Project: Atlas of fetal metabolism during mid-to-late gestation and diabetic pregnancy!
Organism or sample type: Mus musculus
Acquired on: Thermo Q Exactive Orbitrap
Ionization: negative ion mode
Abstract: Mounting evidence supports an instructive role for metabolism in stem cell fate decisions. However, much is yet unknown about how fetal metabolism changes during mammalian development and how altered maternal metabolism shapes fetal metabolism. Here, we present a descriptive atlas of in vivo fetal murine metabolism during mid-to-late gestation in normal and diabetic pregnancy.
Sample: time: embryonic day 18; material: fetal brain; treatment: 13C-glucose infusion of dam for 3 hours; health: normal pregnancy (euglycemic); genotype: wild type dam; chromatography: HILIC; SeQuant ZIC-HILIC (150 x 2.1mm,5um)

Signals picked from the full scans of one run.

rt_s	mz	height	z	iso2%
1478	409.0423	9.3e3	-	-
1482	184.9866	3.5e4	-	-
1482	302.9255	2.3e4	-	-
1482	184.9291	1.8e4	-	-
1482	149.0586	1.0e4	-	-
1482	324.9074	9.8e3	-	-
1482	216.9628	9.4e3	-	-
1482	223.1317	8.9e3	-	-
1486	380.9024	2.6e4	-	-
1486	241.9629	1.5e4	-	-
1486	402.8841	1.3e4	-	-
1486	258.1115	8.8e3	-	-
1489	89.0589	9.1e3	-	-
1493	182.8953	2.2e4	-	-
1493	167.1168	8.9e3	-	-
1496	436.0348	1.0e4	-	-
1500	182.9343	1.1e5	-	-
1500	182.9864	1.0e5	-	-
1500	182.9783	4.2e4	-	-
1500	182.9939	2.9e4	-	-
1500	184.9765	1.2e4	-	-
1500	137.9890	1.0e4	-	-
1500	408.1660	9.9e3	-	-
1504	182.9800	3.3e4	-	-
1504	167.0515	2.1e4	-	-
1504	83.0232	1.1e4	-	-
1507	182.9414	1.7e4	-	-
1507	166.0381	9.4e3	-	-
1507	211.1068	8.7e3	-	-
1514	94.9910	3.4e4	-	-
1514	79.9551	3.0e4	-	-
1514	166.0769	1.9e4	-	-
1514	254.1012	1.1e4	-	-
1518	166.0285	2.4e4	-	-
1518	187.1315	1.1e4	-	-
1518	288.1192	9.1e3	-	-
1521	182.9538	9.2e4	-	-
1525	166.0450	2.4e4	-	-
1525	186.0746	1.0e4	-	-
1525	238.1194	1.0e4	-	-
1525	296.2569	9.3e3	-	-
1529	184.9278	1.3e4	-	-
1529	279.2306	9.1e3	-	-
1529	105.9339	8.9e3	-	-
1532	182.9287	4.2e4	-	-
1536	182.9799	3.2e4	-	-
1536	166.0639	2.2e4	-	-
1536	89.0588	9.4e3	-	-
1536	309.1685	8.8e3	-	-
1539	184.8920	1.6e4	-	-
1539	184.9406	1.2e4	-	-
1543	182.9897	1.0e5	-	-
1546	184.9870	3.7e4	-	-
1546	183.0273	3.7e4	-	-
1546	166.0748	2.5e4	-	-
1546	182.8942	2.2e4	-	-
1550	185.0257	1.2e4	-	-
1550	267.1067	9.8e3	-	-
1557	167.0515	1.9e4	-	-
1557	183.0018	9.1e3	-	-
1560	184.9320	3.9e4	-	-
1560	182.9823	2.0e4	-	-
1560	88.0466	8.7e3	-	-
1564	182.9935	3.1e4	-	-
1567	182.9866	9.6e4	-	-
1567	184.9842	2.8e4	-	-
1571	182.9342	1.2e5	-	-
1571	167.0514	2.0e4	-	-
1571	182.9976	2.0e4	-	-
1578	184.9431	1.3e4	-	-
1578	166.0383	1.3e4	-	-
1582	94.9909	2.2e4	-	-
1582	160.0228	1.4e4	-	-
1582	244.1168	9.3e3	-	-
1582	257.2373	8.6e3	-	-
1585	182.9537	1.0e5	-	-
1585	183.0273	3.8e4	-	-
1585	166.0301	2.8e4	-	-
1592	125.0223	1.0e4	-	-
1592	238.1194	9.0e3	-	-
1592	221.0799	8.9e3	-	-
1596	167.0514	2.0e4	-	-
1596	296.2569	9.4e3	-	-
1603	378.1422	9.2e3	-	-
1606	182.9397	2.9e4	-	-
1606	211.1428	8.9e3	-	-
1610	182.9363	9.9e4	-	-
1610	184.9878	3.3e4	-	-
1613	184.9440	1.2e4	-	-
1617	182.8964	4.8e4	-	-
1617	182.9450	3.8e4	-	-
1617	182.9817	1.9e4	-	-
1617	420.1661	9.0e3	-	-
1620	91.0292	1.0e4	-	-
1620	248.5794	9.1e3	-	-
1627	182.9408	2.0e4	-	-
1631	167.0515	2.4e4	-	-
1634	182.9867	1.1e5	-	-
1634	79.9551	3.0e4	-	-
1641	187.1314	8.8e3	-	-
1648	182.9948	3.0e4	-	-
1652	184.9932	8.7e3	-	-
